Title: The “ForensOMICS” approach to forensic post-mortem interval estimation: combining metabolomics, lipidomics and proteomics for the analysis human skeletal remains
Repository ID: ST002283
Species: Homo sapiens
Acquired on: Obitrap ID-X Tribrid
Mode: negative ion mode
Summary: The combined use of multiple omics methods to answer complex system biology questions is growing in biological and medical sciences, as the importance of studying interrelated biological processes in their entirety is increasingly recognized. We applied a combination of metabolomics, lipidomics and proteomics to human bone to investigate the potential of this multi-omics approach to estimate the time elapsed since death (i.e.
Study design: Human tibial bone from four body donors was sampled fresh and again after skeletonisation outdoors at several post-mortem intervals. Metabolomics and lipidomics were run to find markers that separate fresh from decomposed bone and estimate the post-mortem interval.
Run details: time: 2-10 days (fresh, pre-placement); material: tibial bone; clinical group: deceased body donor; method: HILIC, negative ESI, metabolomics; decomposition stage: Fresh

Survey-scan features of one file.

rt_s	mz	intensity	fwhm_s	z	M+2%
135	429.283	4.3e4	6	1	-
136	455.299	7.2e4	7	1	-
136	667.305	5.2e4	5	-	-
136	517.297	4.1e4	30	-	-
136	641.424	3.9e4	16	-	-
136	495.330	3.1e4	10	-	-
136	699.007	3.1e4	4	-	-
137	509.333	7.7e4	6	-	-
137	526.864	3.1e4	6	-	-
137	445.258	8.7e4	46	-	-
137	370.294	3.5e4	5	-	-
138	388.341	5.7e4	5	-	-
138	471.330	5.2e4	7	-	-
138	552.328	5.2e4	7	-	-
138	590.343	4.3e4	8	1	-
138	443.299	5.5e4	5	1	-
138	498.350	3.4e4	5	-	-
139	511.302	6.6e4	7	1	-
139	772.373	4.8e4	28	1	43
139	730.327	3.9e4	28	-	-
140	469.315	9.2e4	7	1	-
140	522.318	7.1e4	7	-	-
140	686.400	6.9e4	5	-	-
140	731.328	3.6e4	8	-	-
140	626.367	2.9e4	7	-	-
140	655.440	1.1e5	6	1	-
140	507.119	6.3e4	5	1	-
140	891.614	3.5e4	8	-	-
140	780.994	3.3e4	8	-	-
141	546.279	5.1e4	6	1	-
141	377.141	3.0e4	5	-	-
141	773.591	2.9e4	5	-	-
141	1049.001	9.1e4	6	1	-
141	681.455	7.0e4	9	-	-
141	659.505	5.9e4	5	-	-
141	581.403	4.5e4	9	1	-
141	450.260	4.4e4	6	-	-
141	368.315	3.7e4	5	-	-
141	687.403	3.2e4	5	-	-
143	523.362	1.4e5	6	1	-
